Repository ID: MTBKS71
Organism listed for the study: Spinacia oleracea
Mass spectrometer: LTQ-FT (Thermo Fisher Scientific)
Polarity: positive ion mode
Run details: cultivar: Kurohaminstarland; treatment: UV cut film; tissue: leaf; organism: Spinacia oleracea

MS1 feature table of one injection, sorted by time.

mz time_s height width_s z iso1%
1105.631 1383 1.1e4 17 - -
1063.333 1383 8.0e3 7 - -
650.267 1385 2.7e4 11 1 27
811.920 1385 2.7e4 137 - -
236.184 1385 2.1e4 18 - -
691.031 1385 2.1e4 22 - -
502.573 1385 1.3e4 24 - -
425.256 1385 1.3e4 24 - -
394.884 1387 1.2e4 22 - -
701.397 1387 1.1e4 19 - -
649.235 1389 3.1e4 9 - -
619.203 1389 2.5e4 9 - -
416.606 1389 1.8e4 8 - -
691.016 1391 1.4e4 11 - -
614.239 1391 1.4e4 11 - -
552.818 1391 1.3e4 15 - -
394.875 1391 1.2e4 20 - -
425.249 1391 1.2e4 20 - -
1382.018 1391 1.1e4 24 - -
236.184 1393 2.0e4 10 - -
1251.568 1393 1.8e4 9 - -
309.998 1393 1.1e4 21 - -
308.001 1393 9.9e3 34 - -
519.208 1394 2.7e4 10 - -
350.117 1394 2.3e4 58 1 20
855.331 1394 1.4e4 10 1 38
473.202 1394 1.1e4 8 - -
491.301 1394 1.1e4 8 - -
1279.564 1396 1.4e4 10 1 67
614.274 1398 1.7e4 22 - -
691.056 1398 1.7e4 14 - -
552.845 1398 1.4e4 26 - -
425.265 1398 1.2e4 12 - -
666.262 1398 8.8e3 13 - -
614.302 1400 1.2e4 11 - -
460.726 1400 7.9e3 15 - -
691.070 1402 2.8e4 13 - -
614.286 1402 2.6e4 13 - -
973.467 1402 2.6e4 8 1 45
1119.526 1402 2.5e4 11 1 87
789.790 1402 2.4e4 11 - -
552.860 1402 2.3e4 9 - -
1299.584 1402 2.2e4 11 1 106
640.786 1402 1.7e4 6 - -
502.597 1402 1.7e4 13 - -
1105.689 1402 1.6e4 15 - -
921.417 1402 1.5e4 13 - -
677.355 1402 1.4e4 11 - -
394.900 1402 1.4e4 26 - -
294.596 1402 1.3e4 8 - -
460.716 1402 1.2e4 20 - -
691.082 1402 1.1e4 16 - -
552.868 1402 1.1e4 16 - -
394.906 1402 9.9e3 15 - -
394.910 1402 9.6e3 13 - -
309.998 1402 8.6e3 15 - -
368.578 1402 8.2e3 13 - -
345.543 1402 7.9e3 11 - -
841.424 1405 2.3e4 11 1 58
1003.478 1405 1.9e4 9 1 28
425.272 1405 1.3e4 18 - -
614.293 1405 1.2e4 16 - -
249.206 1405 9.3e3 26 - -
665.391 1405 8.8e3 20 - -
1104.710 1405 8.7e3 11 1 65
484.185 1407 1.7e4 10 - -
1075.435 1407 1.6e4 10 1 56
665.283 1407 1.5e4 6 - -
1043.493 1407 1.3e4 10 2 143
394.904 1407 1.2e4 13 - -
425.282 1407 1.2e4 13 - -
502.604 1407 1.1e4 15 - -
751.392 1407 1.1e4 6 - -
987.483 1407 9.6e3 11 - -
460.721 1407 9.4e3 18 - -
236.184 1411 2.1e4 16 - -
679.370 1411 2.0e4 8 - -
539.598 1411 8.2e3 22 - -
626.246 1413 2.9e4 9 1 31
502.597 1413 1.2e4 5 - -
827.444 1413 1.2e4 8 - -
309.998 1413 9.3e3 17 - -
780.292 1413 8.0e3 7 - -
839.372 1415 2.7e4 15 1 44
394.888 1415 1.1e4 11 - -
812.419 1415 9.4e3 21 - -
1018.323 1415 8.8e3 9 - -
841.353 1416 2.3e4 7 1 46
552.832 1416 1.3e4 11 - -
308.001 1416 1.2e4 11 - -
541.282 1416 9.6e3 9 - -
921.387 1416 9.6e3 15 - -
1123.682 1418 1.9e4 61 - -
381.036 1418 1.1e4 104 - -
927.350 1418 9.9e3 9 - -
394.884 1418 8.8e3 18 - -
693.278 1420 2.7e4 7 - -
552.825 1420 1.3e4 39 - -
785.382 1422 1.7e4 8 - -
541.282 1422 1.2e4 27 3 53
950.445 1422 1.0e4 12 - -
623.198 1422 8.8e3 8 - -
394.872 1424 1.4e4 8 - -
425.246 1424 1.2e4 15 - -
460.681 1424 1.1e4 8 - -
368.548 1424 8.8e3 10 - -
1136.553 1426 2.5e4 8 - -
1137.531 1426 1.6e4 8 - -
1120.030 1426 1.3e4 10 - -
520.336 1426 1.0e4 18 - -
460.694 1426 8.3e3 23 - -
691.049 1428 2.5e4 18 - -
269.139 1428 2.4e4 10 - -
787.398 1428 1.6e4 10 - -
1053.349 1428 1.5e4 10 - -
614.251 1428 1.5e4 25 - -
691.030 1428 1.3e4 29 - -
1039.468 1428 1.3e4 8 - -
1025.511 1428 1.1e4 8 - -
610.213 1428 1.0e4 14 - -
1195.505 1428 9.1e3 8 - -
368.560 1428 8.5e3 18 - -
490.229 1430 3.0e4 8 - -
933.456 1430 2.8e4 10 - -
677.283 1430 1.8e4 10 1 26
425.255 1430 1.0e4 27 - -
502.577 1430 8.4e3 25 - -
1091.530 1432 2.8e4 6 - -
614.267 1432 2.3e4 24 - -
789.768 1432 1.9e4 20 - -
552.842 1432 1.9e4 22 - -
394.888 1432 1.6e4 10 - -
425.267 1432 1.4e4 18 - -
502.585 1432 1.3e4 16 - -
460.704 1432 1.3e4 22 - -
368.566 1432 1.1e4 16 - -
368.570 1432 9.6e3 10 - -
345.529 1432 8.6e3 10 - -
1268.594 1434 2.8e4 10 1 56
552.851 1434 1.8e4 16 - -
502.593 1434 1.4e4 14 - -
1105.511 1434 1.4e4 12 1 48
797.434 1434 1.4e4 12 1 37
455.192 1434 1.3e4 10 - -
665.391 1434 1.3e4 22 1 46
460.710 1434 1.3e4 16 - -
841.423 1436 2.9e4 10 1 57
987.482 1436 2.0e4 8 1 42
677.355 1436 1.8e4 18 1 40
899.375 1436 1.4e4 10 1 54
308.001 1436 1.1e4 25 - -
425.261 1436 8.9e3 21 - -
1177.495 1438 2.6e4 10 1 72
959.488 1438 1.6e4 10 1 55
394.911 1440 1.3e4 12 - -
889.341 1440 9.5e3 12 1 85
425.279 1442 1.3e4 12 - -
921.419 1442 1.1e4 14 - -
950.448 1442 1.1e4 8 2 144
236.184 1444 2.0e4 15 - -
614.302 1444 1.8e4 21 - -
839.338 1444 1.3e4 7 - -
249.206 1444 8.4e3 21 - -
739.391 1445 1.6e4 7 - -
1124.685 1445 1.2e4 29 - -
1139.656 1445 1.2e4 58 1 71
309.998 1445 1.0e4 25 - -
1121.729 1445 8.0e3 11 - -
614.281 1447 2.0e4 19 - -
837.393 1447 1.8e4 8 - -
1382.083 1447 1.2e4 9 - -
622.215 1449 1.8e4 10 - -
552.857 1449 1.8e4 19 - -
460.714 1449 1.0e4 12 - -
394.898 1451 1.2e4 31 - -
368.575 1451 8.7e3 23 - -
609.219 1453 3.1e4 8 1 35
282.417 1453 3.0e4 8 - -
691.069 1453 2.0e4 17 - -
614.289 1453 2.0e4 14 - -
423.623 1453 1.7e4 8 - -
874.242 1453 1.6e4 10 - -
789.789 1453 1.6e4 17 - -
282.415 1453 1.3e4 8 - -
375.156 1455 2.7e4 10 1 29
544.234 1455 1.3e4 6 - -
463.606 1455 8.5e3 12 - -
350.117 1457 2.6e4 86 - -
691.038 1457 2.1e4 8 - -
469.355 1457 1.3e4 21 - -
770.267 1457 1.0e4 8 - -
614.259 1459 1.9e4 11 - -
308.001 1459 1.4e4 38 - -
551.353 1459 1.3e4 32 - -
785.179 1459 1.0e4 8 - -
1093.435 1459 1.0e4 8 - -
815.277 1459 9.2e3 10 - -
236.184 1461 1.9e4 19 - -
502.578 1461 1.2e4 25 - -
1105.645 1461 1.2e4 10 - -
